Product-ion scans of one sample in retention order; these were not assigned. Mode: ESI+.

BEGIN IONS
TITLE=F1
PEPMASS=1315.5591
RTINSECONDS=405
145.059 81
156.095 81
163.076 396
201.106 57
325.145 999
326.152 194
327.141 75
348.100 114
487.213 312
649.302 85
680.234 65
757.076 78
794.060 60
846.026 63
867.962 76
1212.309 68
1230.107 61
1242.200 63
END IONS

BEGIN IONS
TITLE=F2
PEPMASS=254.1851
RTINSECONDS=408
97.083 22
98.069 40
108.058 31
122.105 25
125.083 174
154.092 24
155.091 40
167.137 224
168.135 24
194.146 39
195.131 999
196.135 131
197.139 21
229.099 27
237.166 29
254.188 150
END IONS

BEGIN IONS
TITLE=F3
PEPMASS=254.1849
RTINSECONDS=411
98.069 25
125.083 83
167.133 167
168.135 30
194.148 85
195.131 999
196.135 154
254.185 136
END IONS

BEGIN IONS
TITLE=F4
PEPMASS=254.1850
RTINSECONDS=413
98.069 32
125.081 77
154.086 24
167.133 197
194.145 74
195.131 999
196.134 120
237.154 25
254.186 138
END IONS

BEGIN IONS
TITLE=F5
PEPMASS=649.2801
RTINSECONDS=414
97.036 103
127.052 314
127.086 43
131.063 38
145.062 999
146.062 92
147.071 43
163.076 355
213.097 46
262.915 46
280.957 37
289.111 60
304.075 51
307.862 44
325.146 117
467.186 64
547.186 38
622.086 64
END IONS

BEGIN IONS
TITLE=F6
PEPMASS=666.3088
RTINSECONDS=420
136.076 53
145.063 208
163.074 110
164.082 50
259.124 36
316.196 44
325.147 42
336.001 36
339.119 37
355.228 38
370.991 36
451.086 43
456.042 35
558.069 44
621.959 37
622.087 999
623.092 212
624.089 42
END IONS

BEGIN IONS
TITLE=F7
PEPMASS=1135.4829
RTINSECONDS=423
127.052 53
145.063 330
146.066 29
163.075 379
164.077 25
289.120 58
325.143 999
326.147 183
348.104 44
451.188 33
487.209 90
488.209 23
END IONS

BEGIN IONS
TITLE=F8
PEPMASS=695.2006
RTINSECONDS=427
97.038 67
132.116 58
136.074 620
145.064 56
160.059 75
245.147 60
348.102 999
349.106 76
370.085 75
404.114 74
452.946 65
499.005 68
540.045 56
595.345 61
598.295 53
622.086 609
623.092 174
624.100 64
END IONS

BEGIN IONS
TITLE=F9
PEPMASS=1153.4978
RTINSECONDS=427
97.037 33
145.066 141
163.074 387
204.093 30
205.094 28
254.182 44
289.116 100
290.124 28
325.106 37
325.144 999
326.148 81
327.170 33
342.202 31
348.109 164
487.214 180
488.211 68
769.078 35
946.058 32
END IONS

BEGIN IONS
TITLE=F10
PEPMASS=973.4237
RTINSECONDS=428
109.038 38
127.049 54
136.075 79
145.063 500
147.069 35
163.077 880
163.120 33
164.080 49
165.081 67
169.076 45
181.089 68
289.116 98
299.130 61
325.145 999
326.152 201
327.153 47
348.104 96
487.278 45
END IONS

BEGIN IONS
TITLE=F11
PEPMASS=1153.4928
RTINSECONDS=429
136.072 49
145.061 198
163.075 401
164.085 54
247.106 44
289.121 92
290.134 34
320.130 43
325.145 999
326.149 168
327.149 48
348.107 195
349.104 81
487.208 172
488.208 48
614.245 30
642.146 34
797.251 31
END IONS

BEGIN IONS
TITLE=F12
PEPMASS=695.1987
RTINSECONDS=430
136.074 860
137.067 116
152.068 65
163.076 56
308.032 73
317.204 58
348.104 999
349.110 84
370.087 291
371.085 113
540.057 119
584.073 56
595.425 66
596.381 64
600.468 75
621.990 70
622.086 547
623.085 309
END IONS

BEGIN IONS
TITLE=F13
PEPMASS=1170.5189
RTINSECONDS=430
109.039 63
136.070 67
145.065 149
163.077 269
167.056 52
289.116 135
290.117 53
325.143 999
326.152 148
327.144 58
348.102 240
379.092 47
487.207 180
488.219 42
518.252 53
649.267 45
794.290 37
881.897 49
END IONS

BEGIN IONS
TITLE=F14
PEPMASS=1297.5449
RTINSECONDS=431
97.034 20
136.076 21
145.064 61
146.074 26
163.075 223
264.809 25
289.117 79
290.132 24
325.143 999
326.151 207
344.161 22
348.104 96
451.193 28
476.324 21
487.211 191
488.212 27
649.272 40
650.300 21
END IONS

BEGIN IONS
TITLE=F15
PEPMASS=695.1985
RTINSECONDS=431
118.097 59
136.075 663
145.062 61
163.073 64
254.187 71
262.910 81
329.940 64
348.100 999
349.108 152
370.084 129
371.099 90
387.746 64
458.259 62
478.044 66
502.042 63
598.914 69
622.089 648
623.083 173
END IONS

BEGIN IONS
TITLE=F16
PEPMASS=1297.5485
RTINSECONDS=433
127.052 45
145.062 89
146.067 28
163.075 268
166.100 33
289.114 75
307.113 23
325.145 999
326.144 184
348.105 139
452.189 25
469.199 22
487.212 200
488.227 42
549.251 23
649.275 54
650.286 59
743.160 25
END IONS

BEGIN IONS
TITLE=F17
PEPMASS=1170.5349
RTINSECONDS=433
136.071 111
145.058 151
163.075 162
250.117 45
289.110 79
311.158 51
325.145 999
326.159 145
348.107 320
469.213 52
487.215 239
489.205 47
646.201 41
649.255 59
705.219 43
766.273 44
823.943 58
1071.171 54
END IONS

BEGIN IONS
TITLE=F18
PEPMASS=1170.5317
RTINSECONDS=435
97.034 84
127.055 54
136.082 73
136.103 77
145.064 173
163.078 331
289.121 80
325.145 999
326.152 100
348.105 308
384.200 53
449.770 73
487.205 211
488.212 94
795.781 56
811.342 60
854.315 55
1088.203 55
END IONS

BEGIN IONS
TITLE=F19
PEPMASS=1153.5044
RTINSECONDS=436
127.051 90
136.073 84
145.058 197
163.073 301
271.104 64
325.146 999
326.146 249
343.166 75
348.101 457
348.167 63
349.107 81
386.076 65
403.264 66
469.070 61
487.204 129
488.212 60
527.798 64
781.273 62
END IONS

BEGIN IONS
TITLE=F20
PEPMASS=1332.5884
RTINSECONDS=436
145.063 219
155.098 69
163.070 156
289.118 81
302.205 47
325.047 57
325.145 999
326.148 144
348.101 230
349.107 84
451.186 106
487.208 528
488.202 65
649.276 140
663.418 42
790.109 46
811.347 97
973.371 68
END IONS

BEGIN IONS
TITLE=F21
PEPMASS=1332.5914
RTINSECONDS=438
127.049 42
145.064 235
146.068 38
163.076 222
289.118 127
325.145 999
326.159 82
348.106 182
348.194 33
349.094 69
487.210 327
488.206 164
489.216 34
649.286 159
650.265 35
787.368 37
811.328 58
1254.000 32
END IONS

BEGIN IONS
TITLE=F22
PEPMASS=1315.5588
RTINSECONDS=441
127.053 42
136.073 63
144.882 48
145.066 62
163.078 195
289.123 39
325.143 999
326.072 38
326.145 113
326.186 36
327.145 83
348.107 147
487.206 173
488.216 118
541.043 40
649.284 134
813.355 43
940.263 37
END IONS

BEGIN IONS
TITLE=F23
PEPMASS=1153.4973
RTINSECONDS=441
136.076 95
145.063 393
155.099 63
163.074 260
164.075 110
234.180 72
271.097 75
290.111 51
304.213 56
325.141 999
325.265 59
326.146 179
343.177 80
347.227 69
348.103 443
350.122 64
813.230 60
920.228 58
END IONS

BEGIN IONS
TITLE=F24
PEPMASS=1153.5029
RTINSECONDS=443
136.075 98
145.065 180
146.064 79
163.077 323
164.073 82
259.118 65
325.144 999
325.705 55
326.158 106
327.162 66
348.105 223
349.111 68
428.077 57
487.201 171
488.219 58
489.207 98
1029.469 74
1072.238 56
END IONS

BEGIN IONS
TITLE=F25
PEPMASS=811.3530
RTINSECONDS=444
109.037 46
127.050 312
136.073 28
145.062 999
146.066 145
147.072 45
163.074 674
164.078 146
253.090 31
254.163 31
276.018 33
289.119 99
325.144 450
326.155 35
327.142 34
347.109 32
351.104 27
385.985 30
END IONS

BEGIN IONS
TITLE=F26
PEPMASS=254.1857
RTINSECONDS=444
98.066 53
102.064 35
110.081 27
112.095 48
125.087 96
166.154 35
167.137 219
168.135 28
169.146 117
193.116 36
194.147 67
195.131 999
196.138 88
197.144 173
202.155 31
208.191 31
238.164 31
254.185 108
END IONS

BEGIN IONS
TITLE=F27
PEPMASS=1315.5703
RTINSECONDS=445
145.065 64
146.064 29
160.072 33
163.076 118
171.126 32
181.082 36
192.064 41
214.135 33
321.195 31
325.143 999
326.151 154
343.162 57
348.097 77
487.200 234
488.211 41
593.016 37
649.267 67
651.274 45
END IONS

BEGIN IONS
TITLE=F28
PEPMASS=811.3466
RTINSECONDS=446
97.040 66
109.040 70
115.049 56
126.066 30
127.051 302
145.063 999
146.068 54
163.076 477
164.081 71
167.074 29
289.120 35
325.143 473
326.152 125
348.105 34
353.125 36
397.051 31
656.192 33
734.671 44
END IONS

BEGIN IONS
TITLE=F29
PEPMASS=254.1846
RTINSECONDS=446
98.066 156
122.105 35
125.081 153
130.116 50
141.118 39
147.131 56
149.126 35
154.087 46
166.146 96
167.085 51
167.134 360
194.143 45
195.129 999
196.134 129
197.147 200
252.169 39
252.193 49
254.183 184
END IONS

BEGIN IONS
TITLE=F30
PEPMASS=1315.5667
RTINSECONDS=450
127.048 42
145.066 230
163.076 166
271.095 48
289.118 59
325.142 999
326.153 142
348.113 130
349.102 61
350.109 52
465.248 39
487.212 501
488.215 74
649.267 94
880.322 39
959.536 40
1002.684 46
1078.512 43
END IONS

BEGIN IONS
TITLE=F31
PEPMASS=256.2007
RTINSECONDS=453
99.063 72
122.107 130
125.082 124
126.104 61
127.097 150
137.003 75
146.990 61
147.007 68
152.117 170
153.085 73
169.151 322
170.155 128
177.125 61
194.146 92
195.131 578
196.134 93
197.147 999
198.151 146
END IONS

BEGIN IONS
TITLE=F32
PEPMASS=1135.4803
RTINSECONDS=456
127.049 64
145.061 240
147.067 23
163.075 280
164.074 80
247.155 23
289.122 98
325.144 999
326.146 74
327.150 50
487.210 89
649.269 21
880.198 23
1025.301 20
END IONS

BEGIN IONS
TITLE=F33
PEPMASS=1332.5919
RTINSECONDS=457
145.067 93
163.076 152
181.086 30
289.114 55
325.143 999
326.142 238
327.152 42
348.106 37
349.118 33
432.130 30
433.179 38
487.212 293
488.216 143
649.272 111
650.297 57
677.272 34
811.348 79
812.340 34
END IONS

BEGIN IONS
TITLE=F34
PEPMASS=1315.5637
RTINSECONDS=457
97.041 33
127.050 27
136.080 30
145.065 41
163.079 186
171.075 28
289.115 27
325.142 999
326.142 166
339.134 36
348.114 37
380.224 28
451.193 72
487.210 290
488.251 50
649.272 63
650.288 39
811.349 62
END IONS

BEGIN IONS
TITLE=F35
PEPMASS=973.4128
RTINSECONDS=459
127.051 132
136.942 38
145.062 593
163.074 815
181.085 46
289.118 148
325.143 999
326.145 77
328.156 29
348.094 32
572.178 36
675.654 37
680.281 28
744.886 32
749.239 29
751.256 30
762.793 28
879.036 33
END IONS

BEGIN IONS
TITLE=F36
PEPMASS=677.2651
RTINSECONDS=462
145.065 252
163.075 457
180.098 92
180.118 118
185.060 85
307.081 108
325.142 427
344.124 184
353.125 104
374.130 114
425.160 130
506.185 127
515.207 110
539.821 100
578.206 89
596.209 157
596.727 147
677.262 999
END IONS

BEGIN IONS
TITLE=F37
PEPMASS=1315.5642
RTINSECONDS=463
145.063 199
163.078 239
167.060 47
197.786 42
289.130 42
325.142 999
326.146 86
329.215 64
451.192 54
487.212 449
488.230 62
489.214 38
490.317 42
649.280 39
650.284 118
811.353 51
985.214 45
1052.241 41
END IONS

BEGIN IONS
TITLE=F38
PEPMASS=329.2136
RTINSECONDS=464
108.081 38
127.051 35
127.098 999
149.072 41
155.094 583
157.105 36
157.124 34
169.150 169
175.119 62
185.124 37
197.149 65
226.183 50
227.136 52
254.173 47
267.235 39
272.188 65
283.265 37
312.183 40
END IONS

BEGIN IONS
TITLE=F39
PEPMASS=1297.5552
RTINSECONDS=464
127.051 37
145.064 89
163.075 241
247.108 30
263.108 24
271.116 32
289.123 43
325.143 999
326.149 190
327.144 37
329.217 37
348.101 35
452.173 38
487.208 289
488.215 72
649.273 82
650.278 58
811.353 28
END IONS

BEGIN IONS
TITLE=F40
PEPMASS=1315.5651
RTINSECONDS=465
145.068 45
163.076 93
164.079 39
247.962 36
289.117 59
325.143 999
326.150 106
326.246 35
327.151 52
348.089 39
451.190 44
487.211 264
488.210 66
649.285 114
651.284 44
846.873 36
1032.341 61
1307.492 37
END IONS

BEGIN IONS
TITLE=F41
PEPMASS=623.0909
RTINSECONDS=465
269.961 56
287.975 39
289.970 71
331.985 117
351.993 64
374.001 44
394.008 210
414.017 148
416.012 128
456.031 187
458.028 66
476.040 201
478.034 353
479.036 48
540.056 863
541.062 120
558.069 286
623.090 999
END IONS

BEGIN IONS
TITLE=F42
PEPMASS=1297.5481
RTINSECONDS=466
145.064 161
163.073 206
163.121 21
289.117 108
290.128 27
325.145 999
326.148 148
327.145 30
329.221 28
451.194 28
487.212 205
488.226 34
619.255 20
649.282 89
650.242 20
812.386 24
END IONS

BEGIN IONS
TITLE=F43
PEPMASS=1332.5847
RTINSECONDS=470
145.061 61
163.075 330
222.112 46
271.110 47
289.118 134
325.147 999
326.154 125
390.108 46
416.166 34
451.180 87
487.214 360
488.207 66
489.214 55
649.280 201
651.277 54
672.394 44
806.213 34
811.337 80
END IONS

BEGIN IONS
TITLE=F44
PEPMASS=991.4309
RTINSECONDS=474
127.048 183
136.072 52
145.062 375
163.077 572
164.073 49
229.096 51
235.075 55
271.144 50
272.109 47
289.128 82
325.146 999
326.146 158
348.091 61
396.214 60
404.273 55
505.265 53
597.000 51
795.405 54
END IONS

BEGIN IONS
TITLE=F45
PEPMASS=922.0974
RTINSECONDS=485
102.068 56
145.072 107
176.989 71
188.035 52
190.096 57
299.125 57
325.144 60
338.214 46
362.061 47
378.905 45
382.220 54
465.900 54
521.419 59
690.140 48
744.156 46
753.178 65
790.039 52
922.095 999
END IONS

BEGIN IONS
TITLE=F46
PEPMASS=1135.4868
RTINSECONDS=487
145.063 250
147.073 91
163.077 474
165.094 62
187.093 62
223.109 64
256.199 89
271.098 89
289.128 116
325.080 80
325.140 999
326.146 221
348.103 89
362.092 68
487.205 168
574.355 68
610.642 77
823.518 59
END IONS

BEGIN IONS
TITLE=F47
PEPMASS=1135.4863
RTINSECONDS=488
116.021 46
145.061 146
145.107 59
147.165 41
163.076 393
204.107 67
271.148 46
273.143 48
289.116 100
325.144 999
326.152 243
327.179 56
451.169 50
487.214 117
540.327 50
649.275 43
741.648 49
759.869 42
END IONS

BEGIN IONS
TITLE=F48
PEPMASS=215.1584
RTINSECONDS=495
107.072 75
121.073 68
125.083 999
126.085 84
130.073 111
133.090 155
137.120 68
139.133 73
153.081 105
158.086 72
159.096 119
169.151 106
172.118 75
173.124 633
174.120 270
195.092 175
197.114 68
198.119 110
END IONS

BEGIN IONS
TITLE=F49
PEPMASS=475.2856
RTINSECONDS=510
129.114 242
132.114 186
157.111 169
171.092 164
182.061 155
189.106 173
197.148 269
199.089 253
201.142 802
215.121 474
217.103 999
229.140 223
243.158 371
245.101 579
247.152 423
316.183 180
344.177 169
475.289 139
END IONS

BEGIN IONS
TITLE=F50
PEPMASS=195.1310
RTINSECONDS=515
98.069 999
99.073 57
125.082 21
151.135 26
195.131 667
END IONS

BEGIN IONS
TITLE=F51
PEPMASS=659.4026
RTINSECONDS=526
120.092 87
141.115 194
169.113 361
199.127 246
217.154 79
227.123 432
228.126 51
229.139 141
245.149 91
247.154 80
298.183 72
316.196 78
326.201 58
344.213 999
345.219 160
491.294 137
542.315 45
659.403 307
END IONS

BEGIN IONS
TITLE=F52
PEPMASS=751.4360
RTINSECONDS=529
136.087 190
166.101 323
169.152 187
197.146 265
209.112 192
233.150 395
261.148 622
263.163 904
326.203 670
342.215 142
360.227 414
374.207 143
392.219 172
461.285 171
489.281 999
490.280 374
588.355 145
751.437 854
END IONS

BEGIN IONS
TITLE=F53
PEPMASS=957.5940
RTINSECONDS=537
198.142 31
217.138 73
226.140 135
314.201 999
315.204 159
323.203 43
406.246 71
408.297 32
434.244 246
435.247 65
436.297 93
437.299 33
524.358 95
531.305 112
616.404 93
644.401 199
645.406 76
957.592 42
END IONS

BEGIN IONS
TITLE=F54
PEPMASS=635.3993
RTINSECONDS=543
126.067 33
136.087 44
183.167 44
195.129 63
199.130 47
209.112 40
211.164 38
217.139 312
218.145 48
296.190 78
314.200 999
315.204 156
316.199 23
348.103 33
391.266 59
419.266 48
427.295 50
617.379 31
END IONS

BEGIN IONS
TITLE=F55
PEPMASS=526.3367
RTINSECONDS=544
132.116 192
167.097 195
169.150 999
181.113 281
183.164 326
184.174 149
187.087 167
197.146 431
211.166 496
217.173 255
226.143 188
251.127 162
265.136 199
266.142 172
292.155 242
310.170 162
314.236 201
381.247 210
END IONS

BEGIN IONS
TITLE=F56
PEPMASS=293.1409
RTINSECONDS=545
119.060 135
120.094 56
123.057 220
134.080 55
136.088 999
137.087 72
146.090 55
146.113 217
147.057 176
158.078 81
165.069 768
182.098 192
191.089 56
192.121 132
193.121 60
202.109 133
205.195 53
247.144 64
END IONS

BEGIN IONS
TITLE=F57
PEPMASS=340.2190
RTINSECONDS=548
136.083 24
181.114 999
182.117 108
197.154 43
208.078 21
209.113 338
210.116 30
211.167 44
223.131 22
225.089 20
229.173 115
276.188 23
END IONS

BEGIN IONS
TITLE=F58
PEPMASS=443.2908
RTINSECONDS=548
126.068 49
129.076 52
136.083 102
172.113 62
183.130 944
184.132 86
197.103 55
197.148 222
198.148 64
199.161 63
203.156 57
211.127 93
211.164 999
212.167 209
217.135 53
231.144 106
233.148 145
251.154 88
END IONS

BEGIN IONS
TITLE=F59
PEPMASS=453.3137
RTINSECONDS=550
132.113 42
183.167 84
197.146 148
211.164 999
212.166 139
243.157 53
END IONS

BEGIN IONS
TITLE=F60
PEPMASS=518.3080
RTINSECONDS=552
120.089 103
136.089 150
174.104 55
197.149 70
208.047 63
210.068 61
211.154 78
217.153 59
245.152 231
263.163 60
273.170 61
277.141 115
306.136 509
360.224 86
373.219 211
419.227 780
420.234 208
518.306 999
END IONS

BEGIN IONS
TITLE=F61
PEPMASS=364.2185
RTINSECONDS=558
102.063 70
120.086 55
152.045 98
152.070 162
152.124 84
166.101 105
167.098 56
205.121 55
211.170 70
212.154 55
219.130 109
248.134 57
251.122 337
252.121 67
264.163 59
265.141 428
266.141 130
364.220 999
END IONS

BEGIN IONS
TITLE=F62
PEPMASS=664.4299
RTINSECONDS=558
147.088 414
169.147 164
197.148 170
211.164 237
226.135 114
229.181 156
244.151 999
261.148 128
291.115 132
322.210 243
325.173 228
326.250 216
348.106 159
364.229 163
439.325 114
622.086 245
661.418 158
662.409 128
END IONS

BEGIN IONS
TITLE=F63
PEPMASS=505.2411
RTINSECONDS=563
103.063 42
120.092 63
126.069 35
136.089 174
167.138 27
170.075 29
183.170 41
197.147 33
199.089 33
202.107 36
213.105 29
214.103 34
229.174 27
231.119 999
232.123 105
247.132 149
248.136 33
403.260 31
END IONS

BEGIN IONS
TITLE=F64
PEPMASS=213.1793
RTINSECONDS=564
112.086 66
112.121 46
113.044 75
114.104 192
115.103 69
126.104 93
127.102 47
130.078 53
140.155 999
141.160 92
154.086 71
168.152 260
185.089 53
185.182 194
185.207 49
187.137 104
211.162 64
213.181 161
END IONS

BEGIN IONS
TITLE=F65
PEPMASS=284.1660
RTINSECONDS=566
126.102 44
127.098 45
130.077 999
133.045 48
134.107 60
151.050 47
154.098 54
159.102 68
160.031 49
169.104 49
170.075 131
180.118 59
204.155 47
209.058 54
221.135 46
240.136 45
258.119 48
268.071 53
END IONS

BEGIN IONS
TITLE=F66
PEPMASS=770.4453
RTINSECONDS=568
199.125 220
217.154 397
227.128 467
229.144 190
245.136 730
280.153 127
311.174 81
344.215 999
345.219 144
379.229 100
399.245 188
400.250 88
427.242 148
471.267 93
489.269 83
498.313 88
523.314 80
588.359 107
END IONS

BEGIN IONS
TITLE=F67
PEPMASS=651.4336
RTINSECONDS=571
126.068 48
136.078 47
183.165 184
195.132 74
211.164 215
280.230 288
281.240 79
308.223 104
322.207 261
323.209 71
330.236 249
365.292 52
409.288 63
427.294 999
428.301 281
429.300 73
504.375 48
532.355 48
END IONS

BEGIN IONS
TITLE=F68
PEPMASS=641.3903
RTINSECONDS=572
120.091 313
183.166 999
184.169 116
211.164 237
217.156 139
229.177 362
245.153 155
266.139 93
286.203 524
287.204 73
328.199 63
330.249 316
385.226 100
425.257 173
433.283 136
453.258 96
538.354 164
566.355 64
END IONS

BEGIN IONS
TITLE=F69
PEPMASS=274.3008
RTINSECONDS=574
97.096 6
102.101 23
106.095 66
110.111 5
114.103 7
119.050 5
131.120 6
154.104 6
169.093 5
197.156 6
212.258 21
230.270 35
256.287 188
257.293 36
274.300 999
END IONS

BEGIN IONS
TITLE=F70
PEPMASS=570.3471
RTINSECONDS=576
126.068 48
136.076 89
167.136 25
183.128 55
195.127 47
211.126 28
225.143 73
226.146 21
263.164 999
264.167 131
308.190 98
360.226 964
361.228 214
362.235 33
END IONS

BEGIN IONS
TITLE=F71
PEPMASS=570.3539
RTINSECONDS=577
126.066 75
136.074 73
166.105 38
167.131 24
183.131 60
195.133 45
225.145 42
226.150 20
263.165 999
264.168 196
265.174 26
308.187 64
314.213 30
360.226 926
361.230 188
END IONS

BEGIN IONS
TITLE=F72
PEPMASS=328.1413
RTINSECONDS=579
141.116 29
145.119 30
148.094 38
151.066 29
192.993 31
197.088 30
208.161 29
215.110 29
220.192 30
235.182 30
255.113 55
281.115 67
282.131 999
283.136 218
284.131 66
284.698 30
300.145 122
328.143 84
END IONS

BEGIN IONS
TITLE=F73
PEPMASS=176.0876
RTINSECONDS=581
103.063 224
105.076 43
117.068 48
130.076 999
131.080 259
135.084 66
146.981 41
147.071 40
END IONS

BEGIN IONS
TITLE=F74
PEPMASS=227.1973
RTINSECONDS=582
95.096 65
98.107 123
114.102 603
115.111 104
119.018 60
125.082 167
154.174 695
155.179 120
158.043 440
171.120 62
182.172 532
183.175 93
184.059 71
186.076 60
199.195 131
212.059 999
213.065 89
227.194 135
END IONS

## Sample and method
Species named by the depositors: Colostethus panamansis
Mass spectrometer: maXis
Study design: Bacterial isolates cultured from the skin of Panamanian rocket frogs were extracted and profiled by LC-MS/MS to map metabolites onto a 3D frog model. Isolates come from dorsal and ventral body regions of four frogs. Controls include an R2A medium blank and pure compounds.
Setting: dorsal skin
Medium: R2A broth
Extract: ethyl acetate
Title: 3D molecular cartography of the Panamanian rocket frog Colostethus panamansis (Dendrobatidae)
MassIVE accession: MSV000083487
